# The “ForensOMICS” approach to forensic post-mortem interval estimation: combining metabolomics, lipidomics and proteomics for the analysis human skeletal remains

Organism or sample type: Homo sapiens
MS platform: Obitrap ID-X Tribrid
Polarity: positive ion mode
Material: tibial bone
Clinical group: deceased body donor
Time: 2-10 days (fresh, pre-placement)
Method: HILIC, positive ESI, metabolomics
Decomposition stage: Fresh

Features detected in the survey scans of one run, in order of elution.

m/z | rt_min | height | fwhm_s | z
477.3571 | 1.92 | 2.3e5 | 7 | -
609.4349 | 1.92 | 1.4e5 | 4 | -
207.1583 | 1.93 | 3.3e5 | 4 | -
613.1382 | 1.93 | 2.8e5 | 4 | -
834.6109 | 1.93 | 2.6e5 | 5 | -
631.4478 | 1.93 | 2.2e5 | 5 | -
291.1946 | 1.93 | 2.1e5 | 12 | -
470.8501 | 1.94 | 1.7e5 | 5 | -
148.3590 | 1.94 | 1.1e5 | 3 | -
153.8654 | 1.95 | 1.5e5 | 4 | -
534.7192 | 1.96 | 3.3e5 | 5 | -
570.9121 | 1.96 | 3.2e5 | 5 | -
578.7455 | 1.96 | 3.0e5 | 4 | -
653.4598 | 1.96 | 2.7e5 | 4 | -
744.4509 | 1.96 | 2.7e5 | 5 | -
499.8721 | 1.96 | 2.7e5 | 3 | -
153.8621 | 1.96 | 1.6e5 | 3 | -
901.6218 | 1.96 | 3.3e5 | 5 | -
771.5504 | 1.96 | 2.1e5 | 5 | -
598.0842 | 1.97 | 3.4e5 | 7 | -
159.3688 | 1.97 | 1.4e5 | 3 | -
673.9947 | 1.98 | 3.0e5 | 6 | -
924.1354 | 1.98 | 2.8e5 | 4 | -
164.8687 | 1.98 | 1.4e5 | 3 | -
612.4250 | 1.99 | 2.2e5 | 4 | -
597.7487 | 2.00 | 3.2e5 | 5 | -
309.2049 | 2.00 | 2.7e5 | 8 | -
164.8723 | 2.00 | 2.1e5 | 3 | -
170.4973 | 2.00 | 2.0e5 | 3 | -
881.1126 | 2.00 | 1.4e5 | 5 | -
227.1633 | 2.01 | 2.5e5 | 4 | -
866.0954 | 2.01 | 2.1e5 | 4 | -
175.8751 | 2.01 | 1.7e5 | 3 | -
273.1661 | 2.02 | 2.5e5 | 2 | -
452.3570 | 2.03 | 2.1e5 | 3 | -
783.5587 | 2.04 | 2.3e5 | 5 | -
181.3784 | 2.04 | 1.5e5 | 3 | -
761.5428 | 2.05 | 3.2e5 | 5 | 2
540.4097 | 2.05 | 1.4e5 | 3 | -
762.5445 | 2.07 | 2.4e5 | 6 | -
713.9765 | 2.07 | 1.5e5 | 5 | -
725.0074 | 2.08 | 2.3e5 | 5 | -
783.0441 | 2.08 | 2.2e5 | 5 | -
266.1718 | 2.09 | 2.7e5 | 4 | -
784.0606 | 2.09 | 2.6e5 | 3 | -
513.6995 | 2.09 | 2.1e5 | 4 | -
177.8786 | 2.09 | 1.4e5 | 3 | -
134.0594 | 2.10 | 3.4e5 | 3 | -
453.3675 | 2.10 | 3.1e5 | 4 | -
805.5702 | 2.10 | 2.9e5 | 5 | 1
714.0104 | 2.10 | 1.4e5 | 6 | -
512.3768 | 2.11 | 1.7e5 | 3 | -
556.4031 | 2.11 | 1.4e5 | 5 | -
504.0220 | 2.12 | 1.7e5 | 5 | -
805.0547 | 2.12 | 1.7e5 | 3 | -
400.3051 | 2.13 | 2.8e5 | 7 | -
237.1688 | 2.13 | 2.4e5 | 5 | -
193.1428 | 2.14 | 2.6e5 | 3 | -
374.2897 | 2.14 | 2.2e5 | 4 | -
293.2100 | 2.14 | 1.9e5 | 11 | -
215.1245 | 2.14 | 1.8e5 | 5 | -
644.4564 | 2.15 | 2.8e5 | 3 | -
301.2150 | 2.15 | 2.6e5 | 6 | -
631.1108 | 2.15 | 2.5e5 | 2 | -
529.7046 | 2.15 | 2.2e5 | 3 | 3
337.2362 | 2.15 | 2.0e5 | 3 | -
544.7143 | 2.15 | 2.0e5 | 4 | -
894.1260 | 2.15 | 1.6e5 | 3 | -
680.8044 | 2.15 | 1.5e5 | 4 | -
916.1396 | 2.15 | 1.5e5 | 3 | -
600.4297 | 2.15 | 1.5e5 | 4 | -
491.8745 | 2.15 | 1.3e5 | 3 | -
317.2101 | 2.15 | 1.3e5 | 4 | -
515.0286 | 2.15 | 1.3e5 | 3 | 3
372.2208 | 2.15 | 1.3e5 | 3 | -
100.1799 | 2.15 | 1.2e5 | 3 | -
100.1818 | 2.15 | 9.5e4 | 3 | -
111.0913 | 2.15 | 9.5e4 | 3 | -
333.2049 | 2.15 | 9.3e4 | 3 | -
414.2845 | 2.15 | 6.9e4 | 5 | -
562.7232 | 2.16 | 3.1e5 | 3 | -
335.2206 | 2.16 | 2.7e5 | 6 | -
601.7543 | 2.16 | 2.3e5 | 4 | 3
616.0916 | 2.16 | 2.1e5 | 3 | 3
155.1061 | 2.16 | 1.7e5 | 6 | -
277.2152 | 2.16 | 1.6e5 | 6 | -
313.2364 | 2.16 | 1.3e5 | 3 | -
237.1479 | 2.16 | 7.9e4 | 3 | -
367.2685 | 2.17 | 6.9e4 | 4 | -
599.0866 | 2.18 | 2.8e5 | 7 | -
391.2090 | 2.18 | 1.4e5 | 4 | -
172.1325 | 2.18 | 1.3e5 | 4 | -
559.0540 | 2.18 | 1.2e5 | 4 | 3
419.2400 | 2.18 | 7.8e4 | 3 | -
630.7675 | 2.18 | 7.5e4 | 6 | -
807.5528 | 2.19 | 3.1e5 | 3 | -
601.4159 | 2.19 | 3.1e5 | 4 | -
363.2017 | 2.19 | 3.0e5 | 4 | -
173.1164 | 2.19 | 2.9e5 | 2 | -
274.1638 | 2.19 | 2.9e5 | 3 | -
346.2580 | 2.19 | 2.7e5 | 2 | -
992.7434 | 2.19 | 2.5e5 | 4 | -
544.3796 | 2.19 | 2.4e5 | 4 | -
195.1372 | 2.19 | 2.3e5 | 6 | -
229.1175 | 2.19 | 2.2e5 | 4 | -
393.2103 | 2.19 | 2.0e5 | 3 | -
861.6682 | 2.19 | 1.9e5 | 3 | -
876.6582 | 2.19 | 1.9e5 | 2 | -
868.5705 | 2.19 | 1.8e5 | 3 | -
433.2819 | 2.19 | 1.8e5 | 2 | -
592.0736 | 2.19 | 1.6e5 | 5 | -
311.2206 | 2.19 | 1.5e5 | 3 | -
349.1990 | 2.19 | 1.4e5 | 2 | -
102.6258 | 2.19 | 1.4e5 | 3 | -
102.6276 | 2.19 | 1.4e5 | 3 | -
100.2375 | 2.19 | 1.3e5 | 3 | -
283.1505 | 2.19 | 1.2e5 | 4 | -
330.2624 | 2.19 | 1.2e5 | 2 | -
102.6833 | 2.19 | 1.2e5 | 3 | -
102.6816 | 2.19 | 9.6e4 | 5 | -
105.1290 | 2.19 | 7.6e4 | 2 | -
103.0749 | 2.19 | 6.5e4 | 6 | -
165.1116 | 2.21 | 1.2e5 | 3 | -
302.1703 | 2.21 | 1.2e5 | 4 | -
197.0914 | 2.21 | 9.0e4 | 4 | -
599.4211 | 2.21 | 7.5e4 | 6 | -
235.1685 | 2.21 | 5.4e4 | 7 | -
184.9848 | 2.21 | 5.2e4 | 22 | -
829.5650 | 2.22 | 1.7e5 | 5 | 2
599.8798 | 2.22 | 9.4e4 | 10 | -
395.3042 | 2.22 | 6.3e4 | 4 | -
688.4819 | 2.23 | 3.2e5 | 5 | 2
284.3302 | 2.23 | 3.2e5 | 2 | -
342.3723 | 2.23 | 3.1e5 | 3 | -
710.9970 | 2.23 | 2.2e5 | 5 | -
573.7306 | 2.23 | 1.9e5 | 3 | 3
287.1593 | 2.23 | 1.9e5 | 3 | -
309.1412 | 2.23 | 1.8e5 | 2 | -
705.0109 | 2.23 | 1.6e5 | 6 | -
340.3567 | 2.23 | 1.6e5 | 3 | -
253.1637 | 2.23 | 1.5e5 | 3 | -
428.2482 | 2.23 | 1.5e5 | 2 | -
314.2162 | 2.23 | 1.2e5 | 3 | -
314.1699 | 2.23 | 1.1e5 | 5 | -
472.2741 | 2.23 | 1.1e5 | 2 | -
521.3343 | 2.23 | 9.6e4 | 4 | -
852.0798 | 2.23 | 9.6e4 | 4 | -
270.3144 | 2.23 | 9.5e4 | 5 | -
646.1175 | 2.23 | 9.4e4 | 5 | -
577.8658 | 2.23 | 9.4e4 | 5 | -
652.9553 | 2.23 | 8.6e4 | 3 | -
324.1523 | 2.23 | 8.5e4 | 4 | -
656.5295 | 2.23 | 8.2e4 | 3 | -
874.0932 | 2.23 | 8.2e4 | 3 | -
270.1901 | 2.23 | 8.0e4 | 3 | -
185.1278 | 2.23 | 7.2e4 | 5 | -
243.1330 | 2.23 | 7.1e4 | 6 | -
773.6160 | 2.23 | 7.0e4 | 3 | -
105.1295 | 2.23 | 6.7e4 | 2 | -
624.9557 | 2.23 | 6.7e4 | 12 | -
241.1539 | 2.23 | 6.6e4 | 6 | -
267.1573 | 2.23 | 6.6e4 | 5 | -
646.9683 | 2.23 | 4.8e4 | 3 | -
242.2835 | 2.24 | 1.6e5 | 3 | -
674.4663 | 2.25 | 1.0e5 | 5 | 2
348.2523 | 2.25 | 8.7e4 | 3 | -
614.0962 | 2.26 | 9.8e4 | 5 | -
257.0986 | 2.26 | 9.4e4 | 3 | -
732.5085 | 2.27 | 2.3e5 | 4 | 2
117.1016 | 2.27 | 9.4e4 | 4 | -
588.4056 | 2.27 | 9.3e4 | 7 | -
217.1059 | 2.27 | 6.2e4 | 4 | -
754.5202 | 2.28 | 2.8e5 | 3 | 2
948.7162 | 2.28 | 2.7e5 | 6 | -
267.1791 | 2.28 | 2.0e5 | 5 | -
526.4298 | 2.28 | 1.6e5 | 3 | -
638.9705 | 2.28 | 1.6e5 | 3 | -
245.1351 | 2.28 | 1.5e5 | 5 | -
832.6331 | 2.28 | 1.5e5 | 6 | -
286.3093 | 2.28 | 1.4e5 | 3 | -
696.4353 | 2.28 | 1.4e5 | 4 | -
402.2688 | 2.28 | 1.3e5 | 3 | -
438.3777 | 2.28 | 1.3e5 | 11 | -
645.7804 | 2.28 | 1.2e5 | 7 | -
771.0479 | 2.28 | 1.2e5 | 3 | -
240.1584 | 2.28 | 1.1e5 | 4 | -
358.2422 | 2.28 | 1.1e5 | 3 | -
606.7500 | 2.28 | 1.1e5 | 4 | -
424.3627 | 2.28 | 1.1e5 | 4 | -
151.0417 | 2.28 | 9.6e4 | 3 | -
873.5891 | 2.28 | 9.5e4 | 6 | -
506.3918 | 2.28 | 6.1e4 | 5 | -
149.0227 | 2.28 | 5.8e4 | 25 | -
384.2950 | 2.28 | 5.8e4 | 16 | -
464.2984 | 2.28 | 5.6e4 | 18 | -
158.1533 | 2.28 | 5.4e4 | 10 | -
327.0070 | 2.29 | 1.1e5 | 39 | -
494.8102 | 2.29 | 1.1e5 | 6 | -
478.9738 | 2.29 | 6.6e4 | 6 | 3
134.0627 | 2.30 | 3.3e5 | 3 | -
